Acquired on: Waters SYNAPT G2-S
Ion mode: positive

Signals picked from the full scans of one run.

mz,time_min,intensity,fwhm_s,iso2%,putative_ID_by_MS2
219.138,4.31,5.1e3,20,-,
141.019,4.31,4.9e3,15,-,
123.081,4.31,4.9e3,25,-,
310.085,4.31,4.8e3,12,-,
199.021,4.31,4.8e3,15,-,
409.183,4.31,4.7e3,15,-,
163.112,4.31,4.5e3,20,-,
403.089,4.31,4.2e3,15,-,
159.117,4.31,4.0e3,15,-,
145.102,4.31,3.9e3,15,-,
143.086,4.31,3.7e3,28,-,
201.127,4.31,3.7e3,25,-,
147.117,4.31,3.6e3,15,-,
119.087,4.31,3.3e3,15,-,
131.086,4.31,3.1e3,15,-,
133.102,4.31,3.1e3,15,-,
128.062,4.31,3.0e3,20,-,
211.112,4.31,3.0e3,17,-,
202.068,4.31,2.8e3,24,-,
429.172,4.37,2.3e5,17,-,C18H30NaO10+
271.165,4.37,1.2e5,12,-,
130.066,4.37,4.7e4,12,-,
130.050,4.37,2.3e4,12,-,
355.172,4.37,1.9e4,17,-,
147.077,4.37,1.3e4,12,-,
125.097,4.37,1.2e4,12,-,
253.141,4.37,1.2e4,33,-,
315.129,4.37,1.0e4,12,-,
149.133,4.37,7.9e3,15,-,
451.155,4.37,5.6e3,24,-,
460.103,4.37,5.4e3,20,-,
267.120,4.37,5.4e3,20,-,
195.138,4.37,4.6e3,24,-,
265.122,4.37,4.1e3,17,-,
461.109,4.37,3.5e3,12,-,
253.155,4.37,3.2e3,20,-,
177.128,4.37,2.9e3,20,-,
286.201,4.42,8.5e3,28,-,
385.118,4.50,4.3e3,25,-,
369.152,4.56,6.1e5,13,-,
193.062,4.56,3.0e4,13,-,
311.149,4.56,2.5e4,13,-,
391.133,4.56,2.1e4,13,-,
293.138,4.56,1.4e4,12,-,
184.057,4.56,1.2e4,13,-,
193.120,4.56,1.2e4,13,-,
400.081,4.56,1.1e4,13,-,
135.117,4.56,1.0e4,13,-,
328.212,4.56,8.7e3,16,-,
265.143,4.56,8.3e3,13,-,
247.133,4.56,5.7e3,16,-,
153.128,4.56,5.2e3,16,-,
431.122,4.56,5.2e3,13,-,
310.086,4.56,5.0e3,25,-,
283.154,4.56,4.9e3,25,-,
172.976,4.56,3.9e3,16,-,
231.137,4.56,2.7e3,21,-,
113.964,4.64,4.4e3,230,-,
235.132,4.64,3.0e3,28,-,
291.120,4.70,4.6e3,20,-,
285.185,4.70,3.8e3,16,-,
411.161,4.70,3.0e3,45,-,
273.110,4.70,2.9e3,25,-,
485.118,4.78,3.4e3,12,-,
193.121,4.84,3.7e3,20,-,
333.130,4.89,5.4e3,16,-,
190.934,4.89,4.5e3,169,-,
303.086,4.97,1.9e4,16,-,
501.099,4.97,9.5e3,28,-,
286.201,5.03,9.9e5,16,-,
267.120,5.03,1.9e4,20,-,
180.102,5.03,6.1e3,13,-,
249.110,5.03,4.4e3,16,-,
449.176,5.03,3.4e3,20,-,
429.173,5.17,6.5e3,16,-,
407.164,5.25,7.1e3,15,-,
363.106,5.25,4.5e3,16,-,
195.912,5.25,4.4e3,169,-,
344.151,5.25,4.4e3,16,-,
268.911,5.30,3.8e3,88,-,
297.167,5.30,3.0e3,16,-,
463.157,5.36,4.4e4,12,-,
151.076,5.36,1.1e4,12,-,
288.217,5.36,4.1e3,15,-,
328.213,5.36,3.8e3,12,-,
247.133,5.36,3.5e3,20,-,
497.142,5.44,2.9e4,12,-,
281.117,5.44,1.2e4,15,-,
299.128,5.44,6.3e3,20,-,
133.065,5.44,3.1e3,25,-,
431.187,5.44,2.7e3,13,-,
170.061,5.50,7.2e4,13,-,
473.198,5.50,4.3e3,25,-,
115.055,5.50,3.6e3,13,-,
286.202,5.58,2.7e4,16,-,
308.186,5.58,6.4e3,16,-,
341.120,5.58,3.0e3,28,-,
305.187,5.63,5.3e3,35,-,
137.988,5.63,4.9e3,202,-,
328.212,5.63,4.5e3,16,-,
371.167,5.63,4.1e3,33,-,
310.201,5.71,2.3e5,12,-,
276.160,5.71,5.0e3,20,-,
327.168,5.71,3.2e3,24,-,
454.207,5.77,3.4e5,17,-,C22H32NO9+
271.206,5.77,5.8e3,33,-,
297.168,5.77,4.1e3,20,-,
298.201,5.83,1.0e4,15,-,
207.102,5.83,6.8e3,20,-,
374.253,5.83,5.2e3,28,-,
372.237,5.83,4.4e3,15,-,
269.136,5.83,3.9e3,29,-,
452.191,5.83,2.7e3,28,-,
565.261,5.91,6.2e4,17,-,
519.219,5.91,5.7e4,20,-,
330.227,5.91,3.4e4,17,-,
331.227,5.91,3.2e4,20,-,
288.217,5.91,2.8e4,20,-,
469.204,5.91,1.3e4,22,-,
285.185,5.91,1.1e4,33,-,
489.248,5.91,7.6e3,20,-,
431.184,5.91,7.3e3,20,-,
349.237,5.91,5.0e3,29,-,
567.269,5.91,5.0e3,25,-,
507.257,5.91,4.7e3,32,-,
358.259,5.91,4.1e3,17,-,
283.205,5.91,3.9e3,32,-,
467.188,5.91,3.1e3,24,-,
463.157,5.91,3.1e3,17,-,
369.152,5.97,2.3e4,24,-,
180.102,5.97,1.1e4,17,-,
308.186,6.05,1.7e5,22,-,
253.144,6.05,7.1e4,17,-,
314.222,6.05,6.5e4,25,-,
435.198,6.05,2.2e4,17,-,
334.199,6.05,2.0e4,17,-,
478.170,6.05,1.9e4,29,-,
275.126,6.05,1.9e4,17,-,
123.118,6.05,1.5e4,17,-,
249.112,6.05,1.3e4,17,-,
455.224,6.05,1.2e4,17,-,
499.214,6.05,9.3e3,17,-,
411.199,6.05,7.0e3,20,-,
151.112,6.05,6.5e3,22,-,
407.164,6.05,5.1e3,25,-,
282.111,6.05,5.0e3,25,-,
387.162,6.05,3.3e3,33,-,
401.178,6.05,2.8e3,12,-,
310.201,6.11,1.0e6,25,-,C17H28NO4+
455.188,6.11,4.2e4,17,-,
251.128,6.11,2.7e4,25,-,
273.110,6.11,1.1e4,25,-,
332.184,6.11,8.7e3,20,-,
501.229,6.11,5.4e3,17,-,
131.086,6.11,3.2e3,42,-,
279.157,6.11,3.1e3,20,-,
324.182,6.11,3.0e3,20,-,
288.159,6.19,1.2e5,16,-,C17H22NO3+
464.191,6.19,1.0e5,16,-,C23H30NO9+
449.177,6.19,4.4e4,16,-,
310.141,6.19,2.3e4,12,-,
233.154,6.19,8.4e3,16,-,
203.070,6.19,8.2e3,25,-,
187.148,6.19,7.6e3,16,-,
345.170,6.19,5.6e3,24,-,
453.209,6.19,5.6e3,36,-,
219.174,6.19,4.5e3,20,-,
572.303,6.19,4.0e3,16,-,
289.218,6.19,3.2e3,20,-,
457.204,6.25,5.1e4,12,-,
365.121,6.25,3.1e4,17,-,
358.258,6.25,8.5e3,21,-,
149.096,6.25,8.1e3,20,-,
318.209,6.25,6.1e3,24,-,
325.128,6.25,5.6e3,12,-,
351.141,6.25,5.3e3,17,-,
223.169,6.25,5.2e3,16,-,
297.167,6.25,5.1e3,21,-,
205.159,6.25,4.6e3,25,-,
217.032,6.25,4.3e3,21,-,
421.183,6.25,3.5e3,29,-,
147.081,6.25,3.0e3,46,-,
167.107,6.25,3.0e3,34,-,
189.090,6.25,2.8e3,21,-,
411.162,6.31,1.9e4,16,-,
276.159,6.31,1.2e4,17,-,
281.136,6.31,6.3e3,21,-,
235.132,6.31,5.3e3,21,-,
474.174,6.31,5.2e3,34,-,
121.102,6.31,4.5e3,29,-,
269.190,6.31,3.6e3,21,-,
299.201,6.31,3.4e3,29,-,
253.195,6.31,2.9e3,21,-,
354.101,6.39,2.3e5,13,-,C16H20NO6S+
300.217,6.39,1.9e5,12,-,
274.144,6.39,1.1e5,13,-,
296.126,6.39,5.3e4,24,-,
278.175,6.39,3.9e4,29,-,
300.158,6.39,3.7e4,17,-,
367.136,6.39,3.4e4,17,-,
493.167,6.39,1.8e4,17,-,
327.144,6.39,4.6e3,24,-,
505.239,6.39,3.7e3,21,-,
389.120,6.39,3.0e3,46,-,
336.217,6.45,1.1e5,17,-,
476.191,6.45,6.5e4,17,-,
201.055,6.45,1.4e4,17,-,
349.126,6.45,1.0e4,37,-,
368.116,6.45,9.8e3,22,-,
199.022,6.45,7.8e3,24,-,
491.152,6.45,6.7e3,17,-,
453.172,6.45,6.5e3,25,-,
353.157,6.45,5.4e3,17,-,
354.228,6.45,5.3e3,29,-,
204.087,6.45,5.2e3,17,-,
237.148,6.45,4.5e3,22,-,
191.106,6.45,4.2e3,33,-,
344.187,6.45,3.7e3,37,-,
498.173,6.45,3.4e3,34,-,
293.136,6.45,3.4e3,21,-,
343.136,6.45,3.2e3,36,-,
435.199,6.53,4.8e4,17,-,
356.243,6.53,4.6e4,13,-,
413.178,6.53,3.1e4,17,-,
412.284,6.53,2.1e4,25,-,
201.164,6.53,1.8e4,17,-,
529.261,6.53,9.0e3,21,-,
414.299,6.53,7.3e3,17,-,
219.175,6.53,7.2e3,22,-,
265.141,6.53,7.0e3,22,-,
337.253,6.53,5.9e3,34,-,
395.206,6.53,4.5e3,17,-,
437.177,6.53,4.3e3,33,-,
145.102,6.53,4.2e3,58,-,
159.117,6.53,3.8e3,63,-,
287.201,6.53,3.6e3,37,-,
377.195,6.53,3.5e3,22,-,
161.133,6.53,3.3e3,78,-,
478.206,6.59,5.3e4,17,-,
303.178,6.59,1.5e4,17,-,
465.247,6.59,7.2e3,21,-,
591.276,6.59,4.1e3,25,-,
177.091,6.59,3.5e3,25,-,
245.153,6.59,2.7e3,20,-,
490.206,6.68,9.5e3,29,-,
439.193,6.68,9.2e3,34,-,
595.348,6.68,5.7e3,37,-,
314.175,6.68,5.4e3,37,-,
272.128,6.68,4.5e3,21,-,
203.180,6.68,2.7e3,79,-,
314.233,6.73,5.7e5,12,-,
459.220,6.73,6.6e4,17,-,C20H36NaO10+
295.152,6.73,2.5e4,17,-,
255.159,6.73,2.2e4,12,-,
451.193,6.73,9.4e3,24,-,
277.141,6.73,5.9e3,17,-,
138.056,6.73,5.4e3,16,-,
483.219,6.73,4.2e3,25,-,
316.192,6.73,3.7e3,16,-,
153.128,6.73,3.2e3,24,-,
481.203,6.73,2.9e3,37,-,
358.259,6.79,1.8e4,12,-,
533.271,6.79,7.0e3,37,-,
391.135,6.79,5.9e3,25,-,
163.149,6.79,3.1e3,16,-,
213.147,6.79,2.7e3,29,-,
607.308,6.88,5.8e4,17,-,
591.313,6.88,3.7e4,17,-,
357.278,6.88,3.2e4,17,-,
531.294,6.88,2.6e4,20,-,
485.235,6.88,2.1e4,17,18,
355.263,6.88,2.1e4,20,-,
513.284,6.88,1.6e4,29,-,
549.306,6.88,9.0e3,20,-,
453.173,6.88,9.0e3,12,-,
593.329,6.88,7.9e3,17,-,
373.274,6.88,6.3e3,25,-,
354.134,6.88,4.6e3,25,-,
533.307,6.88,3.9e3,17,-,
409.221,6.88,3.0e3,20,-,
251.201,6.88,2.8e3,29,-,
349.198,6.88,2.8e3,25,-,
321.168,6.88,2.7e3,49,-,
521.272,6.88,2.7e3,25,-,
415.194,6.94,1.3e4,22,-,
253.142,6.94,5.5e3,25,-,
535.287,6.94,4.3e3,22,-,
369.152,6.94,4.2e3,20,-,
441.209,7.02,8.2e4,17,-,
489.246,7.02,4.1e4,17,-,
255.211,7.02,3.0e4,13,-,C19H27+
328.248,7.02,2.9e4,20,-,
209.118,7.02,2.1e4,22,-,
409.149,7.02,1.9e4,22,-,
265.178,7.02,9.4e3,17,-,
251.128,7.02,8.6e3,17,-,
189.164,7.02,7.1e3,17,-,
340.249,7.02,6.6e3,17,-,
553.294,7.02,5.9e3,17,-,
427.159,7.02,5.6e3,22,-,
207.175,7.02,5.0e3,34,-,
261.110,7.02,3.6e3,37,-,
215.180,7.02,3.4e3,17,-,
261.147,7.02,3.0e3,17,-,
393.152,7.02,2.9e3,22,-,
511.250,7.02,2.9e3,46,-,
353.247,7.07,2.3e4,20,-,C24H33O2+
431.242,7.07,2.3e4,24,-,
437.214,7.07,9.8e3,46,-,
273.221,7.07,7.5e3,13,-,
414.300,7.16,3.0e5,15,4,
432.311,7.16,5.5e4,20,-,C26H42NO4+
339.268,7.16,1.4e4,20,-,
321.258,7.16,5.3e3,15,-,
609.361,7.16,5.3e3,17,-,
631.344,7.16,4.5e3,17,-,
384.275,7.16,3.3e3,37,-,
513.266,7.21,2.8e4,17,-,
555.309,7.21,2.6e4,17,-,
250.177,7.21,1.4e4,12,-,
443.224,7.21,1.3e4,17,-,
279.232,7.21,6.0e3,17,-,
437.253,7.21,3.2e3,28,-,
467.224,7.21,2.9e3,20,-,
448.305,7.27,4.5e4,12,-,
591.313,7.27,4.0e4,12,-,
357.278,7.27,3.5e4,15,-,
342.264,7.27,1.5e4,20,-,
533.309,7.27,4.6e3,20,-,
339.177,7.27,3.8e3,15,-,
430.294,7.35,1.1e4,12,-,C26H40NO4+
412.284,7.35,4.5e3,33,-,
288.290,7.41,1.8e5,17,-,
355.263,7.41,1.1e5,17,-,
515.300,7.41,8.3e3,24,-,
240.232,7.41,4.4e3,21,-,
465.209,7.41,4.0e3,20,-,
416.316,7.49,1.3e5,17,-,C26H42NO3+
414.299,7.55,5.2e3,16,-,
493.276,7.55,3.4e3,12,-,
449.251,7.55,2.8e3,20,-,
209.117,7.63,1.0e4,20,-,
400.247,7.69,5.9e4,25,-,
316.321,7.88,1.2e4,20,-,
268.264,7.96,6.7e3,31,-,
139.989,8.02,4.8e3,162,-,
337.105,8.10,1.3e4,12,-,
307.188,8.10,5.6e3,15,-,
359.241,8.21,1.3e4,15,-,
332.331,8.29,4.6e4,16,-,
200.201,8.35,7.4e3,23,-,
315.195,8.35,2.8e3,23,-,
385.178,8.43,3.3e3,33,-,
235.169,8.48,3.2e3,20,-,
365.136,8.62,6.2e4,12,-,
395.240,8.68,5.2e3,15,-,
335.219,8.68,5.1e3,16,-,
335.125,8.76,1.7e4,20,-,
351.099,8.76,8.1e3,13,-,
301.141,8.81,4.5e4,12,-,
595.354,8.89,4.3e3,12,-,
617.368,8.89,2.9e3,17,-,
507.299,8.95,4.2e3,17,-,
683.433,9.03,1.6e4,12,-,
228.233,9.03,3.4e3,24,-,
722.504,9.03,3.0e3,12,-,
283.225,9.03,2.8e3,15,-,
507.328,9.09,1.2e4,17,-,
331.224,9.09,8.8e3,25,-,
375.250,9.09,7.6e3,12,-,
313.214,9.09,7.4e3,12,-,
350.266,9.15,3.1e3,15,-,
228.233,9.29,4.2e3,17,-,
429.318,9.37,8.1e4,17,-,
385.292,9.37,6.2e4,21,-,
341.266,9.37,5.8e4,17,-,
297.240,9.37,5.2e4,12,-,
473.344,9.37,3.7e4,17,-,
517.370,9.37,6.9e3,17,-,
353.136,9.37,6.1e3,20,-,
445.292,9.37,4.1e3,20,-,
357.239,9.37,4.1e3,17,-,
735.521,9.51,8.3e3,12,-,
311.256,9.56,4.4e4,17,-,
355.282,9.56,1.7e4,17,-,
144.103,9.56,5.2e3,85,-,
399.307,9.56,4.3e3,25,-,
427.245,9.56,4.1e3,24,-,
443.333,9.56,3.4e3,28,-,
707.489,9.56,2.8e3,12,-,
170.097,9.62,7.1e3,241,-,
256.264,9.62,5.6e3,15,-,
531.385,9.62,4.2e3,17,-,
184.889,9.62,3.5e3,90,-,
522.596,9.76,2.8e3,12,-,
311.127,9.84,6.2e3,25,-,
325.271,9.90,1.2e4,17,-,
677.479,9.90,9.4e3,36,-,
369.298,9.98,3.0e4,15,-,
413.324,9.98,2.6e4,15,-,
